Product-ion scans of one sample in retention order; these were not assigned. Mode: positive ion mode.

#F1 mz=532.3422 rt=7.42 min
> 30 %: [496.3320 496.8348 532.3419]
5–30 %: [131.0758 497.3325]
≤ 5 %: [117.0983 175.1365]

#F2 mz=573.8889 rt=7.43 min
> 30 %: [103.0477 117.0982 157.1299 175.1377 276.0649 375.1998 433.2474 491.2857 540.3466 540.8611 547.3670 547.8710 549.3303]
5–30 %: [161.0890 291.2195 571.3347]

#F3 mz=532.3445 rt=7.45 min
> 30 %: [496.3298 532.3425]
5–30 %: [496.8340 497.3403]
≤ 5 %: [99.0857 131.0765]

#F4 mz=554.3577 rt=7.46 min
> 30 %: [554.3550]
≤ 5 %: [115.0817 117.0947 175.1379 389.2113 525.3525 525.8530]

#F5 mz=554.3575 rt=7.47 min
> 30 %: [554.3568]
5–30 %: [525.3561]
≤ 5 %: [87.0520 117.0959 175.1392 331.1691 354.0947 389.2197 389.2546 390.2213 447.2612 505.2984 525.8593 526.3616]

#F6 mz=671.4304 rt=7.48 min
> 30 %: [671.4263]
5–30 %: [117.0983 131.0767 635.4181 635.9214]
≤ 5 %: [133.0919 175.1395]

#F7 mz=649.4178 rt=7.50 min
> 30 %: [649.4163]
5–30 %: [131.0761 613.4037 613.9067 647.4498]
≤ 5 %: [103.0797 117.0977 157.1110 175.1361 233.1779 614.4083 647.4138]

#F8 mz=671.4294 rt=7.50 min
> 30 %: [671.4306]
≤ 5 %: [117.0954 131.0792 175.1415 177.1165 233.1747 391.1945 507.3089 623.3665 635.4189 642.4247]

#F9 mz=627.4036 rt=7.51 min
> 30 %: [627.4017]
5–30 %: [591.3922]
≤ 5 %: [131.0746 175.1390 591.8898 592.4030]

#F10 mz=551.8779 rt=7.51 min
> 30 %: [117.0976 389.2206 447.2640 525.3527]
5–30 %: [525.8525]

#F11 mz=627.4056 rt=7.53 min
> 30 %: [627.4025]
≤ 5 %: [117.0984 131.0762 175.1383 331.2106 361.1895 419.2345 591.3941 591.8928 592.3983 598.4026 598.8984]

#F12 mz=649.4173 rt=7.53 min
> 30 %: [649.4164]
≤ 5 %: [87.0501 99.0879 103.0458 117.0952 131.0753 175.1367 233.1788 313.1973 331.2122 347.1721 405.2127 447.2955 521.2963 613.4068 613.9117 614.4071 620.4165 620.9206 621.4247 637.3842 646.4276 647.3721 647.4318]

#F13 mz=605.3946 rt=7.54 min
> 30 %: [605.3910]
5–30 %: [131.0761 165.0953 569.3822]
≤ 5 %: [87.0507 99.0844 161.1209 175.1377 313.1988 317.1736 569.8837 570.3861 576.3904 602.3732 603.3964]

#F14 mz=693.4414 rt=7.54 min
> 30 %: [693.4424]
5–30 %: [175.1374 691.4529]
≤ 5 %: [117.0972 131.0771 157.1121 319.1342 371.2416 377.1849 389.2493 657.4046 657.8958 664.4387 664.9338 667.3896 689.8001 690.4450 691.4041]

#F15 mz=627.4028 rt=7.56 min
> 30 %: [627.4029]
≤ 5 %: [99.0879 103.0462 115.0822 117.0975 118.1025 131.0760 157.1063 175.1379 186.1298 233.1766 303.1446 313.2101 331.2124 361.1815 371.2364 389.2512 419.2288 477.2715 591.3961 591.8893 592.4056 593.3640 595.3583 598.4084 598.9033]

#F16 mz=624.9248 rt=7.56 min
> 30 %: [117.0965 175.1405 598.4030 622.0283]
5–30 %: [87.0513 99.0854 103.0450 131.0767 186.1290 205.1146 233.1799 303.1472 313.2063 331.2080 361.1860 371.2400 389.2575 419.2262 447.2874 475.9952 477.2675 535.3192 540.0134 591.3727 591.4032 591.8938 593.3575 598.8954 599.4045 621.4090 621.9084 622.4156 623.0414 623.3884]

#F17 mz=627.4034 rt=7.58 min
> 30 %: [627.4031]
≤ 5 %: [99.0857 103.0435 115.0809 117.0822 117.0985 131.0756 137.1103 147.0696 157.1079 175.1372 238.1184 303.1490 313.2041 361.1856 419.2264 477.2691 535.3095 591.3824 593.3480 598.3989 598.8959 599.4023 599.9044 624.3942]

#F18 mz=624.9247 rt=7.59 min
> 30 %: [117.0965 622.0312]
5–30 %: [103.0442 131.0753 147.0700 157.1131 175.1386 233.1815 255.1614 331.2128 361.1899 389.2504 419.2318 477.2656 535.3165 540.0063 591.3931 593.3454 594.3454 598.4011 598.8961 621.4131 621.9161 622.4247 623.0367 623.3896]

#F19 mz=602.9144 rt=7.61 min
> 30 %: [87.0489 117.0980 165.0934 175.1379 233.1798 375.2042 433.2420 471.3428 491.2791 576.3837 599.3936 599.9087]
5–30 %: [390.2535 431.3919 549.3273 576.8808 577.3812 601.3574]

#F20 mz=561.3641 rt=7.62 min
> 30 %: [561.3649]
5–30 %: [131.0766 525.3544 525.8570 526.3583 558.3611 558.6970 559.3646]
≤ 5 %: [175.1391 345.1920 519.3126 526.8534 558.0307]

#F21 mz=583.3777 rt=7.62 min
> 30 %: [583.3764]
≤ 5 %: [117.0979 175.1365 547.3685 547.8582 554.3735 554.8630]

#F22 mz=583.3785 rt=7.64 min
> 30 %: [583.3775]
≤ 5 %: [115.0803 117.0621 117.0992 131.0751 175.1364 505.2967 554.3801 554.8843 555.3815]

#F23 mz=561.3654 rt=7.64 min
> 30 %: [525.3536 561.3635]
5–30 %: [117.0976 131.0776 189.1172 525.8575 526.3553 558.0238 558.3641 558.6909 559.3714]
≤ 5 %: [520.3181]

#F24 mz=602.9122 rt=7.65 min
> 30 %: [117.0970 165.0969 175.1365 233.1811 375.2048 433.2449 491.2815 543.3685 569.8723 576.3890 599.3978 599.9123 600.4034]

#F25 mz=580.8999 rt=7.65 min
> 30 %: [117.0609 117.0967 131.0779 175.1411 389.2182 447.2560 554.3745 554.8696]

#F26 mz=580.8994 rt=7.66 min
> 30 %: [117.0976 175.1377 313.2002 389.2216 447.2583 554.3766 554.8798 555.3863 563.3472]
5–30 %: [331.2123 525.3597]

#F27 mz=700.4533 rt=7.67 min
> 30 %: [700.4498]
5–30 %: [117.0972 175.1368 664.4370]
≤ 5 %: [131.0763 186.1307 233.1757 664.9380 681.4069]

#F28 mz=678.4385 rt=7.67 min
> 30 %: [678.4368]
5–30 %: [117.0976 131.0764 642.4344 643.4272 675.4598]
≤ 5 %: [175.1397 642.3843 642.9292]

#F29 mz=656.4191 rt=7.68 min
> 30 %: [656.4233]
5–30 %: [117.0958 131.0775 620.4094 620.9158]
≤ 5 %: [103.0814 621.4056]

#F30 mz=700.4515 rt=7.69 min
> 30 %: [700.4494]
5–30 %: [117.0965]
≤ 5 %: [103.0432 131.0762 133.0936 175.1392 186.1296 215.1491 306.2750 313.1914 391.1998 664.9349 671.4568 681.4048]

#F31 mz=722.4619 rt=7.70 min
> 30 %: [722.4612]
5–30 %: [117.0972]
≤ 5 %: [87.0507 99.0861 157.1095 180.0922 186.1328 233.1784 331.2126 389.2488 551.3042 609.3401 667.3824 693.4539]

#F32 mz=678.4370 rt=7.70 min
> 30 %: [678.4379]
5–30 %: [117.0977]
≤ 5 %: [175.1384 233.1779 642.4360 642.9307 676.4223]

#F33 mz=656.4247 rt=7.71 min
> 30 %: [656.4256]
5–30 %: [131.0765 615.9147]
≤ 5 %: [99.0865 117.0960 137.1105 313.2034 331.2164 620.4070 620.9068 621.4119 653.4023]

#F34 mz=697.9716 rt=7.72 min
> 30 %: [117.0984 175.1396 233.1796 333.1562 371.2415 694.4611 694.9622]
5–30 %: [103.0445 313.2014 391.1929 449.2378 507.2838 681.4031]

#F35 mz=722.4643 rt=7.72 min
> 30 %: [722.4620]
5–30 %: [117.0972]
≤ 5 %: [81.0396 175.1384 177.1155 186.1260 233.1792 307.2871 313.2039 331.2106 435.2274 447.2947 686.9222 693.4609 697.4234 719.4296]

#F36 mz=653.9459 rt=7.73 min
> 30 %: [87.0505 103.0456 108.0927 117.0984 131.0736 157.1103 175.1428 186.1287 233.1785 331.2113 361.1820 620.4224 627.4180 650.4342 651.3903 651.4252]

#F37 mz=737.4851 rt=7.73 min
> 30 %: [737.4883]
5–30 %: [117.0970 133.0901 175.1386 263.1412 459.3597 639.3920 733.9590 735.4907]
≤ 5 %: [120.0857 131.0722 195.1181 215.1506 233.1772 349.1869 389.2516 426.2420 465.2774 581.3466 697.4327 700.4461 700.9506 734.4438 734.9375]

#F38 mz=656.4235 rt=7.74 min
> 30 %: [656.4235]
≤ 5 %: [99.0864 103.0453 117.0983 147.0699 157.1046 157.1279 175.1385 233.1794 303.1376 313.2050 361.1777 371.2414 419.2264 477.2644 535.3083 593.3503 620.4108 620.9098 627.4158 627.9156 653.4044]

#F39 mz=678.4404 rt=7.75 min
> 30 %: [678.4369]
≤ 5 %: [117.0980 157.1076 175.1383 233.1822 255.1580 313.2055 331.2089 389.2548 463.2508 521.2968 579.3270 637.3854 638.3810 649.4274 649.9430 676.4175]

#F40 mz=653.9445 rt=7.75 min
> 30 %: [117.0970 131.0759 157.1273 175.1370 186.1270 233.1807 361.1874 419.2272 477.2744 535.3111 593.3560 620.4060 627.4169 627.9236 650.4205 651.3970]
5–30 %: [87.0528 172.0943 176.1402 331.2146]

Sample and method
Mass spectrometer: impact
Preparation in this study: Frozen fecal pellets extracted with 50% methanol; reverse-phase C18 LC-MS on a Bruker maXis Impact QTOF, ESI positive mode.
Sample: method: LC-MS C18 positive ESI, maXis Impact; run type: pooled QC
Repository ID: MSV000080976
